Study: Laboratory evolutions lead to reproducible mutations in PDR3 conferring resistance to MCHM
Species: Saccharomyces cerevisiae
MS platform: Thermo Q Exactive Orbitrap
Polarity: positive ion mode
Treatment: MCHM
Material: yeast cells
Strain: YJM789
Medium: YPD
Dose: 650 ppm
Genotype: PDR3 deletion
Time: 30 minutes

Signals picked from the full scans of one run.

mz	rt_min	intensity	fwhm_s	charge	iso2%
131.035	2.98	1.1e6	13	-	-
234.948	2.98	1.0e6	22	-	-
495.580	2.98	9.8e5	4	3	-
472.228	2.98	8.2e5	4	-	-
288.635	2.98	6.1e5	3	-	-
514.742	2.98	5.7e5	3	2	-
275.974	2.98	5.2e5	22	-	-
225.016	2.98	4.6e5	27	-	-
377.660	2.98	4.1e5	5	-	-
296.140	2.98	3.9e5	3	-	-
248.148	2.98	3.9e5	20	-	-
489.704	2.98	3.3e5	4	-	-
199.009	2.98	2.9e5	13	-	-
199.976	2.98	1.6e5	12	-	-
607.775	2.99	1.3e6	3	2	-
423.702	2.99	7.2e5	3	-	-
330.669	2.99	5.6e5	6	-	-
568.940	2.99	5.3e5	3	-	-
423.491	2.99	3.6e5	3	-	-
193.930	2.99	2.8e5	21	-	-
509.781	2.99	2.5e5	3	-	-
110.027	2.99	2.4e5	9	-	-
309.823	2.99	2.4e5	3	-	-
474.701	2.99	2.2e5	6	-	-
178.562	2.99	1.9e5	5	-	-
342.190	2.99	1.8e5	6	-	-
215.980	2.99	1.4e5	3	-	-
544.747	3.01	1.6e6	3	2	-
459.712	3.01	1.3e6	4	2	-
91.505	3.01	1.2e6	11	-	-
381.473	3.01	4.6e5	3	-	-
295.151	3.01	4.4e5	3	-	-
330.775	3.01	3.2e5	3	-	-
89.504	3.01	2.5e5	25	-	-
258.110	3.01	1.5e5	7	-	-
468.699	3.02	2.7e6	4	2	-
500.912	3.02	1.5e6	4	3	-
424.703	3.02	4.3e5	4	-	-
110.038	3.02	3.1e5	6	-	-
113.036	3.02	1.8e5	8	-	-
117.103	3.02	1.2e5	5	-	-
81.521	3.03	2.7e6	6	-	-
256.645	3.03	8.0e5	4	2	-
545.738	3.03	4.3e5	6	-	-
605.552	3.03	3.8e5	3	3	-
254.817	3.03	3.7e5	4	-	-
454.414	3.03	2.8e5	3	-	-
243.102	3.03	1.7e5	10	-	-
405.727	3.05	1.8e6	4	2	-
549.247	3.05	1.2e6	4	3	-
110.026	3.05	4.7e5	12	-	-
210.933	3.05	2.0e5	9	-	-
204.087	3.05	1.7e5	10	-	-
252.163	3.05	1.3e5	3	-	-
320.675	3.06	3.2e5	3	-	-
242.983	3.06	1.4e5	7	-	-
239.149	3.06	1.4e5	6	-	-
218.975	3.06	1.1e5	3	-	-
395.855	3.07	9.4e5	3	3	-
364.342	3.07	2.0e5	13	-	-
134.032	3.07	1.5e5	4	-	-
133.033	3.09	2.8e6	4	-	-
491.547	3.09	1.1e6	4	3	-
213.135	3.09	5.5e5	6	-	-
277.974	3.09	5.4e5	5	-	-
92.006	3.09	3.3e5	5	-	-
139.496	3.09	2.9e5	6	-	-
118.123	3.09	2.1e5	9	-	-
90.092	3.09	1.4e5	14	-	-
112.519	3.10	2.2e6	5	-	-
91.006	3.10	2.2e6	3	-	-
140.996	3.10	2.0e6	4	-	-
100.511	3.10	2.0e6	5	-	-
115.964	3.10	1.9e6	5	-	-
68.994	3.10	1.8e6	6	-	-
157.989	3.10	1.6e6	3	-	-
143.959	3.10	1.6e6	4	-	-
132.032	3.10	1.4e6	5	-	-
69.994	3.10	1.3e6	5	-	-
134.530	3.10	1.2e6	4	-	-
91.009	3.10	1.2e6	3	-	-
236.957	3.10	1.2e6	5	-	-
113.519	3.10	1.0e6	3	-	-
182.023	3.10	1.0e6	4	-	-
207.018	3.10	1.0e6	5	-	-
121.024	3.10	1.0e6	4	-	-
92.504	3.10	9.9e5	4	-	-
112.517	3.10	9.5e5	5	-	-
152.047	3.10	8.4e5	4	-	-
501.578	3.10	8.3e5	5	3	-
134.032	3.10	7.3e5	2	-	-
98.962	3.10	7.0e5	3	-	-
117.960	3.10	6.8e5	5	-	-
199.015	3.10	6.7e5	4	-	-
160.984	3.10	6.6e5	5	-	-
200.013	3.10	6.6e5	4	-	-
410.522	3.10	6.4e5	3	-	-
142.991	3.10	6.4e5	4	-	-
145.955	3.10	6.0e5	4	-	-
227.010	3.10	5.8e5	4	-	-
143.981	3.10	5.5e5	5	-	-
262.153	3.10	5.3e5	3	-	-
70.992	3.10	5.1e5	5	-	-
238.953	3.10	4.8e5	5	-	-
230.006	3.10	4.7e5	4	-	-
187.981	3.10	4.5e5	5	-	-
184.018	3.10	4.5e5	5	-	-
92.007	3.10	4.0e5	3	-	-
207.477	3.10	4.0e5	4	-	-
203.992	3.10	3.7e5	7	-	-
195.020	3.10	3.6e5	4	-	-
209.013	3.10	3.5e5	4	-	-
108.518	3.10	3.4e5	4	-	-
331.914	3.10	3.3e5	4	-	-
251.192	3.10	2.9e5	5	-	-
159.987	3.10	2.9e5	3	-	-
279.970	3.10	2.8e5	5	-	-
169.484	3.10	2.6e5	4	-	-
118.029	3.10	2.0e5	4	-	-
319.285	3.10	1.9e5	10	-	-
171.006	3.10	1.6e5	10	-	-
145.035	3.10	1.5e5	10	-	-
153.994	3.11	1.8e6	6	1	96
89.009	3.11	1.4e6	6	-	-
130.035	3.11	5.6e5	6	-	-
111.969	3.11	4.2e5	23	-	-
332.911	3.11	4.0e5	6	-	-
140.962	3.11	4.0e5	6	-	-
302.921	3.11	3.8e5	4	-	-
112.967	3.11	3.8e5	7	-	-
252.121	3.11	3.6e5	3	-	-
223.015	3.11	3.3e5	3	-	-
159.969	3.11	3.0e5	21	-	-
114.518	3.11	2.7e5	6	-	-
199.996	3.11	2.5e5	18	-	-
167.797	3.11	2.3e5	5	-	-
216.124	3.11	1.9e5	8	-	-
142.426	3.11	1.9e5	3	-	-
256.176	3.11	1.6e5	10	-	-
152.995	3.13	2.4e6	22	-	-
169.978	3.13	2.1e6	66	-	-
328.916	3.13	1.8e6	6	1	67
138.996	3.13	1.6e6	22	-	-
98.014	3.13	1.5e6	6	-	-
257.465	3.13	1.2e6	5	3	-
108.016	3.13	1.2e6	22	-	-
74.531	3.13	1.0e6	2	-	-
77.999	3.13	9.6e5	22	-	-
186.957	3.13	8.6e5	66	-	-
83.537	3.13	8.1e5	5	-	-
287.889	3.13	6.4e5	7	-	-
129.959	3.13	6.4e5	8	-	-
205.017	3.13	5.3e5	22	-	-
97.969	3.13	5.2e5	10	-	-
213.983	3.13	4.6e5	22	-	-
243.018	3.13	4.5e5	20	-	-
119.025	3.13	4.1e5	6	-	-
168.484	3.13	4.1e5	22	-	-
304.892	3.13	4.0e5	9	-	-
385.693	3.13	3.7e5	3	2	-
139.963	3.13	3.5e5	7	-	-
327.919	3.13	3.4e5	6	-	-
298.965	3.13	3.4e5	3	-	-
222.017	3.13	3.4e5	7	-	-
137.988	3.13	3.1e5	21	-	-
326.920	3.13	2.8e5	9	-	-
96.961	3.13	2.5e5	20	-	-
128.951	3.13	2.3e5	62	-	-
197.013	3.13	2.2e5	20	-	-
276.897	3.13	2.1e5	10	-	-
65.020	3.13	1.9e5	17	-	-
167.982	3.13	1.7e5	14	-	-
178.562	3.13	1.5e5	6	-	-
152.036	3.14	2.5e6	5	-	-
170.041	3.14	1.7e6	4	-	-
296.966	3.14	1.7e6	3	-	-
115.558	3.14	1.7e6	4	-	-
95.546	3.14	1.5e6	4	-	-
124.042	3.14	1.4e6	4	-	-
147.072	3.14	1.2e6	4	-	-
141.051	3.14	1.2e6	5	-	-
74.033	3.14	1.0e6	4	-	-
82.014	3.14	9.1e5	5	-	-
169.046	3.14	8.3e5	3	-	-
122.521	3.14	7.9e5	4	-	-
104.547	3.14	7.6e5	4	-	-
103.051	3.14	7.5e5	5	-	-
53.019	3.14	6.9e5	6	-	-
203.007	3.14	6.4e5	4	-	-
83.038	3.14	6.0e5	5	-	-
92.041	3.14	5.8e5	5	-	-
104.049	3.14	5.6e5	4	-	-
194.060	3.14	5.5e5	5	-	-
255.939	3.14	5.4e5	3	-	-
172.957	3.14	5.3e5	23	-	-
74.034	3.14	5.0e5	4	-	-
170.985	3.14	4.6e5	9	-	-
180.022	3.14	4.3e5	9	-	-
157.006	3.14	4.1e5	7	-	-
244.024	3.14	4.0e5	4	-	-
